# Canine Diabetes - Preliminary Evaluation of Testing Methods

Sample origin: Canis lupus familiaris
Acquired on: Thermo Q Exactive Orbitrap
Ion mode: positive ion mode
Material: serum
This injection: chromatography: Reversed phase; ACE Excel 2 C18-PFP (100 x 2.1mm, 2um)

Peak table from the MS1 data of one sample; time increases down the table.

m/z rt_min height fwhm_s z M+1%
153.0885 0.06 4.2e5 1 - -
126.0772 0.06 8.8e5 1 - -
127.0613 0.06 7.0e5 1 - -
170.0781 0.06 4.6e5 1 - -
156.0511 0.06 4.5e5 1 - -
180.0624 0.06 3.9e5 1 - -
153.0515 0.06 3.7e5 1 - -
152.0675 0.06 3.6e5 1 - -
141.0880 0.06 3.6e5 1 - -
140.0565 0.06 3.5e5 1 - -
168.0990 0.06 3.4e5 1 - -
195.0733 0.06 3.4e5 1 - -
139.0724 0.06 3.3e5 1 - -
127.0978 0.06 2.9e5 1 - -
137.0566 0.06 2.6e5 1 - -
100.0505 0.06 2.5e5 1 - -
166.0833 0.06 2.4e5 1 - -
140.0927 0.06 2.3e5 1 - -
222.0841 0.06 2.1e5 1 - -
103.0614 0.06 2.0e5 1 - -
151.0725 0.06 1.8e5 1 - -
154.0722 0.06 1.8e5 1 - -
198.0729 0.06 1.7e5 1 - -
223.0681 0.06 1.6e5 1 - -
116.0452 0.06 1.6e5 1 - -
126.0661 0.06 1.5e5 1 - -
194.0785 0.06 1.5e5 1 - -
238.0786 0.06 1.4e5 1 - -
84.0555 0.06 1.0e5 1 - -
103.9553 0.06 9.6e4 1 - -
86.0349 0.06 9.4e4 1 - -
157.0832 0.06 9.4e4 1 - -
219.0845 0.06 9.4e4 1 - -
74.0964 0.06 7.4e5 2 - -
788.6149 0.06 7.0e5 1 1 43
128.1181 0.06 6.7e5 1 - -
806.5677 0.06 6.5e5 1 1 58
165.0905 0.06 6.4e5 1 - -
786.5985 0.06 5.6e5 1 1 54
103.0864 0.06 5.1e5 1 - -
126.1024 0.06 4.3e5 1 - -
154.0831 0.06 4.2e5 1 - -
125.0818 0.06 4.0e5 1 - -
808.5809 0.06 3.6e5 1 - -
756.5523 0.06 3.5e5 1 - -
782.5680 0.06 3.4e5 1 - -
810.5986 0.06 3.3e5 1 - -
87.0554 0.06 3.2e5 1 - -
122.0711 0.06 3.0e5 1 - -
97.0760 0.06 2.8e5 2 - -
320.8831 0.06 2.8e5 1 - -
169.0941 0.06 2.2e5 1 - -
121.0510 0.06 2.1e5 1 - -
225.9906 0.06 1.9e5 1 - -
88.0504 0.06 1.9e5 1 - -
171.1487 0.06 1.8e5 34 - -
165.9827 0.06 1.8e5 1 - -
241.8829 0.06 1.6e5 1 - -
237.0948 0.06 1.5e5 1 - -
130.0972 0.06 1.4e5 1 - -
108.0686 0.06 1.3e5 1 - -
247.1659 0.07 9.6e5 1 - -
430.7469 0.07 7.3e5 1 2 60
105.0421 0.07 7.2e5 1 - -
120.0147 0.07 6.9e5 1 - -
784.5837 0.07 6.8e5 1 1 54
421.7707 0.07 6.6e5 1 - -
91.0084 0.07 6.2e5 1 - -
242.2834 0.07 5.9e5 1 - -
419.7543 0.07 5.7e5 1 - -
140.9955 0.07 5.7e5 1 - -
101.5086 0.07 5.6e5 1 - -
420.7623 0.07 5.0e5 1 - -
132.0353 0.07 4.9e5 1 - -
418.7474 0.07 4.7e5 1 - -
92.5031 0.07 4.5e5 1 - -
166.0974 0.07 3.9e5 1 - -
254.9146 0.07 3.8e5 1 - -
133.5299 0.07 3.0e5 1 - -
228.0067 0.07 2.9e5 1 - -
70.9911 0.07 2.8e5 1 - -
119.5170 0.07 2.4e5 1 - -
405.7391 0.07 2.4e5 1 - -
125.0707 0.07 2.0e5 1 - -
209.9457 0.07 2.0e5 1 - -
131.0814 0.07 1.6e5 2 - -
446.7778 0.07 1.5e5 1 - -
132.1017 0.07 8.7e4 2 - -
226.0113 0.07 8.3e5 1 - -
100.0109 0.07 8.2e5 1 - -
77.5001 0.07 7.6e5 1 - -
163.9905 0.07 5.3e5 1 - -
100.0138 0.07 5.1e5 1 - -
113.5182 0.07 4.7e5 1 - -
205.0168 0.07 4.5e5 1 - -
197.0004 0.07 4.2e5 1 - -
91.0055 0.07 3.7e5 1 - -
118.0276 0.07 3.5e5 1 - -
78.9988 0.07 3.2e5 1 - -
122.0963 0.07 3.0e5 1 - -
145.9540 0.07 2.8e5 1 - -
142.9908 0.07 2.7e5 1 - -
115.0862 0.07 2.6e5 1 - -
116.1068 0.07 2.2e5 1 - -
302.9179 0.07 2.2e5 1 - -
116.5290 0.07 2.0e5 1 - -
92.0058 0.07 1.8e5 1 - -
117.5293 0.07 1.7e5 1 - -
137.9981 0.07 1.7e5 1 - -
190.9779 0.07 1.6e5 1 - -
223.0140 0.07 9.0e4 1 - -
79.9965 0.07 8.2e4 2 - -
118.5267 0.07 7.9e4 2 - -
105.5197 0.07 9.8e5 1 - -
200.9953 0.07 9.6e5 1 - -
300.9192 0.07 8.7e5 1 - -
152.9945 0.07 8.5e5 1 - -
168.9874 0.07 8.2e5 1 - -
107.5172 0.07 7.9e5 1 - -
112.9665 0.07 7.8e5 1 - -
137.9872 0.07 7.3e5 1 - -
327.9175 0.07 6.2e5 1 - -
153.9928 0.07 6.1e5 1 - -
157.4795 0.07 5.7e5 1 - -
87.0041 0.07 5.2e5 1 - -
77.0008 0.07 5.0e5 1 - -
271.9157 0.07 4.6e5 1 - -
122.9639 0.07 4.6e5 1 - -
119.5226 0.07 4.6e5 1 - -
163.4908 0.07 4.5e5 1 - -
196.0165 0.07 4.3e5 1 - -
286.8905 0.07 4.3e5 1 - -
78.5004 0.07 3.8e5 1 - -
201.9904 0.07 3.6e5 1 - -
96.5144 0.07 3.5e5 1 - -
147.9757 0.07 3.3e5 1 - -
312.9418 0.07 3.2e5 1 - -
234.9560 0.07 2.9e5 1 - -
185.9825 0.07 2.7e5 1 - -
84.0637 0.07 2.7e5 2 - -
131.9741 0.07 2.7e5 1 - -
96.9606 0.07 2.7e5 1 - -
108.0151 0.07 2.3e5 1 - -
129.9788 0.07 2.0e5 1 - -
72.9369 0.07 1.1e5 1 - -
138.0910 0.07 9.8e4 1 - -
72.0808 0.07 9.3e4 9 - -
155.9737 0.07 8.9e4 1 - -
162.9978 0.08 7.3e5 5 - -
130.5214 0.08 6.6e5 1 - -
195.9930 0.08 6.0e5 2 - -
116.5240 0.08 4.3e5 1 - -
111.5405 0.08 4.0e5 1 - -
149.9877 0.08 2.9e5 1 - -
223.9877 0.08 2.9e5 3 - -
138.4950 0.08 2.6e5 1 - -
147.9702 0.08 2.2e5 1 - -
125.5293 0.08 2.0e5 1 - -
108.0229 0.08 1.5e5 1 - -
147.0302 0.08 1.2e5 2 - -
199.0291 0.08 1.1e5 1 - -
190.9929 0.08 1.1e5 5 - -
131.0225 0.08 9.6e4 1 - -
167.9982 0.08 2.8e5 1 - -
169.9972 0.08 1.9e5 1 - -
75.0553 0.08 1.8e5 6 - -
156.9657 0.08 1.3e5 12 - -
162.0014 0.08 8.2e4 2 - -
178.9903 0.08 7.8e4 2 - -
104.1068 0.09 3.6e5 16 - -
104.0704 0.09 1.1e5 16 - -
226.9510 0.09 9.7e4 17 - -
164.9941 0.09 9.5e4 5 - -
226.9742 0.09 9.0e4 9 - -
134.0446 0.09 8.8e4 32 - -
211.0021 0.09 1.1e5 8 - -
186.0182 0.09 8.2e4 10 - -
80.0495 0.10 9.7e4 19 - -
218.9837 0.10 9.0e4 5 - -
172.9769 0.10 1.6e5 16 - -
193.9733 0.10 7.4e4 7 - -
255.9433 0.11 8.1e4 10 - -
76.0393 0.11 1.3e5 34 - -
217.9978 0.11 7.9e4 9 - -
163.0454 0.13 1.5e5 18 - -
108.0444 0.13 1.2e5 20 - -
122.0600 0.13 7.5e4 32 - -
85.0648 0.15 2.0e5 24 - -
161.0498 0.15 1.2e5 12 - -
112.0755 0.15 8.1e4 31 - -
83.0492 0.15 7.4e4 32 - -
185.0229 0.16 5.3e5 16 1 6
176.9716 0.16 3.6e5 32 - -
84.0444 0.16 1.4e5 33 - -
91.5423 0.16 7.7e4 9 - -
94.0054 0.17 6.1e5 19 - -
87.0441 0.17 5.9e5 19 - -
113.0596 0.17 4.3e5 31 - -
86.0600 0.17 1.7e5 33 - -
97.0648 0.17 1.4e5 23 - -
139.1116 0.17 1.1e5 32 - -
112.0392 0.17 1.1e5 32 - -
129.0908 0.19 6.9e5 26 1 8
143.1064 0.19 3.9e5 29 - -
186.9559 0.19 2.5e5 32 - -
111.0803 0.19 2.4e5 31 - -
85.0284 0.19 2.3e5 33 - -
125.0960 0.19 2.2e5 32 - -
99.0804 0.19 1.9e5 21 - -
141.0908 0.19 1.9e5 32 - -
113.0960 0.19 1.8e5 29 - -
128.0704 0.19 1.6e5 34 - -
171.1377 0.19 1.1e5 32 - -
97.0396 0.19 8.5e4 32 - -
200.9952 0.20 5.9e5 28 - -
108.5363 0.20 4.7e5 30 - -
96.0025 0.20 2.0e5 20 - -
155.1064 0.20 9.0e4 31 - -
127.1116 0.22 1.7e5 31 - -
107.0490 0.22 9.2e4 27 - -
117.0545 0.23 2.6e5 31 - -
115.0501 0.23 1.3e5 33 - -
108.0210 0.23 8.2e4 30 - -
114.0549 0.24 3.1e5 32 - -
99.0441 0.24 2.6e5 33 1 7
89.0598 0.24 7.5e4 27 - -
88.0757 0.26 4.3e5 34 1 5
102.0548 0.26 2.5e5 32 - -
88.0393 0.26 2.3e5 31 - -
109.1011 0.26 1.1e5 31 - -
142.9615 0.26 1.1e5 9 - -
149.0359 0.26 8.9e4 25 - -
204.9668 0.26 7.8e4 32 - -
127.0753 0.27 2.6e5 31 - -
203.0334 0.27 2.0e5 29 - -
157.1221 0.27 2.0e5 31 1 13
143.0701 0.27 1.5e5 31 - -
111.0439 0.27 1.4e5 32 - -
125.0597 0.27 1.4e5 31 - -
157.0857 0.27 1.1e5 31 - -
127.0389 0.27 1.0e5 31 - -
100.0756 0.27 1.0e5 33 - -
157.9927 0.27 8.3e4 26 - -
100.0392 0.29 2.3e5 32 - -
126.0271 0.29 7.4e4 28 - -
177.9794 0.30 3.3e5 26 - -
161.9689 0.30 1.7e5 29 - -
139.0753 0.30 1.2e5 31 - -
131.0701 0.30 9.9e4 30 - -
123.0441 0.30 7.9e4 30 - -
104.0341 0.32 1.1e5 31 - -
120.0766 0.33 1.9e5 28 - -
129.0547 0.33 1.8e5 31 - -
145.9537 0.33 1.1e5 29 - -
101.0344 0.33 7.6e4 33 - -
115.0389 0.34 1.7e5 29 - -
130.0497 0.34 9.8e4 30 - -
103.0389 0.36 1.9e5 29 - -
142.9615 0.36 1.1e5 6 - -
120.0555 0.36 9.7e4 32 - -
118.0499 0.36 8.2e4 32 - -
116.0525 0.37 1.3e5 28 - -
157.9736 0.41 2.3e5 28 - -
142.9615 0.41 1.3e5 5 - -
163.9645 0.43 9.0e4 27 - -
140.0294 0.43 7.5e4 26 - -
89.0346 0.48 2.2e5 29 - -
167.9768 0.50 7.9e4 30 - -
200.9719 0.54 9.4e4 32 - -
118.9425 0.56 8.6e5 22 - -
136.9530 0.56 7.1e5 19 - -
139.9820 0.56 5.5e5 30 - -
135.9452 0.56 2.4e5 24 - -
116.9661 0.56 2.2e5 21 - -
103.0501 0.56 1.6e5 33 - -
164.9478 0.56 1.3e5 15 - -
149.9401 0.56 1.2e5 26 - -
153.9555 0.56 1.1e5 24 - -
152.9971 0.57 4.5e5 6 - -
139.9631 0.57 3.7e5 28 - -
98.9842 0.57 2.1e5 33 - -
166.0287 0.57 1.4e5 6 - -
100.9315 0.57 9.9e4 28 - -
187.9640 0.57 7.8e4 21 - -
163.9400 0.57 7.4e4 24 - -
148.0182 0.58 9.3e5 6 1 5
106.9919 0.58 6.2e5 6 - -
125.0024 0.58 5.8e5 6 - -
176.0131 0.58 3.7e5 6 - -
143.0393 0.58 3.6e5 6 1 10
138.0340 0.58 3.0e5 6 - -
161.0498 0.58 1.7e5 6 - -
174.9845 0.58 1.7e5 6 - -
184.9688 0.58 1.4e5 5 - -
198.0003 0.58 1.2e5 5 - -
134.0030 0.58 9.0e4 5 - -
124.0187 0.58 7.7e4 5 - -
148.9759 0.60 9.6e5 20 - -
162.0070 0.60 9.5e5 27 - -
146.0295 0.60 9.3e5 4 1 11
86.9927 0.60 6.3e5 4 - -
134.9866 0.60 6.1e5 6 - -
92.5223 0.60 5.3e5 6 - -
97.0284 0.60 5.3e5 29 - -
132.9980 0.60 4.1e5 4 - -
97.0076 0.60 4.1e5 6 - -
151.9494 0.60 4.0e5 4 - -
169.0455 0.60 3.5e5 4 - -
102.0129 0.60 3.3e5 5 - -
156.0138 0.60 2.8e5 4 - -
144.9919 0.60 2.6e5 24 - -
97.9913 0.60 2.5e5 6 - -
79.5195 0.60 2.5e5 5 - -
91.0243 0.60 2.1e5 5 - -
88.5248 0.60 2.1e5 23 - -
83.5359 0.60 2.1e5 3 - -
126.9980 0.60 2.0e5 21 - -
100.0290 0.60 2.0e5 11 - -
169.9599 0.60 2.0e5 4 - -
123.0137 0.60 2.0e5 4 - -
118.9838 0.60 1.9e5 4 - -
97.5337 0.60 1.9e5 4 - -
99.0033 0.60 1.7e5 21 - -
94.0450 0.60 1.5e5 4 - -
102.0206 0.60 1.5e5 27 - -
100.0242 0.60 1.5e5 3 - -
81.0142 0.60 1.5e5 5 - -
93.0153 0.60 1.4e5 4 - -
147.9895 0.60 1.2e5 25 - -
187.9864 0.60 1.2e5 19 - -
88.5209 0.60 1.1e5 4 - -
195.9678 0.60 1.1e5 29 - -
91.5237 0.60 1.1e5 5 - -
174.0244 0.60 1.1e5 3 - -
88.9901 0.60 1.1e5 4 - -
106.5389 0.60 1.1e5 12 - -
102.5182 0.60 9.6e4 20 - -
194.9742 0.60 9.2e4 4 - -
113.0233 0.60 9.1e4 27 - -
114.9875 0.60 8.8e4 3 - -
104.5232 0.60 8.3e4 31 - -
106.9630 0.60 7.8e4 4 - -
172.0179 0.60 7.8e4 5 - -
70.5142 0.60 7.5e4 4 - -
116.0018 0.60 7.3e4 29 - -
149.9525 0.61 7.6e5 4 - -
100.0327 0.61 6.0e5 32 - -
167.9630 0.61 3.6e5 4 - -
190.9788 0.61 3.1e5 4 - -
101.5275 0.61 2.5e5 8 - -
106.0040 0.61 2.0e5 3 - -
232.9274 0.61 1.9e5 3 - -
190.0026 0.61 1.9e5 33 - -
89.1074 0.61 1.7e5 5 - -
192.9759 0.61 1.6e5 3 - -
214.9168 0.61 1.5e5 3 - -
166.9861 0.61 1.5e5 9 - -
83.0373 0.61 1.5e5 3 - -
91.5422 0.61 1.3e5 4 - -
90.0197 0.61 1.2e5 22 - -
126.9366 0.61 1.2e5 4 - -
144.9470 0.61 1.0e5 4 - -
72.0808 0.61 9.5e4 4 - -
255.9437 0.61 8.3e4 3 - -
128.9335 0.61 7.6e4 3 - -
170.9568 0.62 7.0e5 2 1 19
130.0861 0.62 6.7e5 4 - -
156.0419 0.62 3.5e5 23 - -
282.9041 0.62 1.6e5 2 - -
211.9840 0.62 1.3e5 5 - -
201.9919 0.62 1.1e5 3 - -
181.0830 0.63 8.1e4 4 - -
160.9677 0.65 5.3e5 4 - -
124.0367 0.65 2.7e5 7 - -
110.0211 0.65 2.1e5 5 - -
137.0570 0.65 2.1e5 5 - -
96.0419 0.65 2.0e5 5 - -
165.0885 0.65 1.5e5 5 - -
123.0416 0.65 1.4e5 7 - -
165.0520 0.65 1.0e5 5 - -
179.0674 0.65 8.4e4 4 - -
244.9220 0.66 5.9e5 3 - -
490.8682 0.66 3.5e5 2 - -
105.0422 0.66 2.4e5 5 - -
121.0370 0.66 2.4e5 5 - -
151.0726 0.66 2.1e5 5 - -
258.8992 0.66 1.9e5 3 - -
108.9486 0.66 1.8e5 4 - -
125.0319 0.66 1.8e5 5 - -
132.9871 0.66 1.7e5 5 - -
139.0363 0.66 1.6e5 5 - -
126.0159 0.66 1.4e5 4 - -
78.0314 0.66 1.3e5 4 - -
110.0575 0.66 1.2e5 4 - -
167.0675 0.66 1.2e5 5 - -
111.0163 0.66 1.2e5 4 - -
185.0416 0.66 1.1e5 5 - -
395.0378 0.66 8.2e4 3 - -
327.0507 0.67 5.7e5 4 - -
259.0637 0.67 5.6e5 4 - -
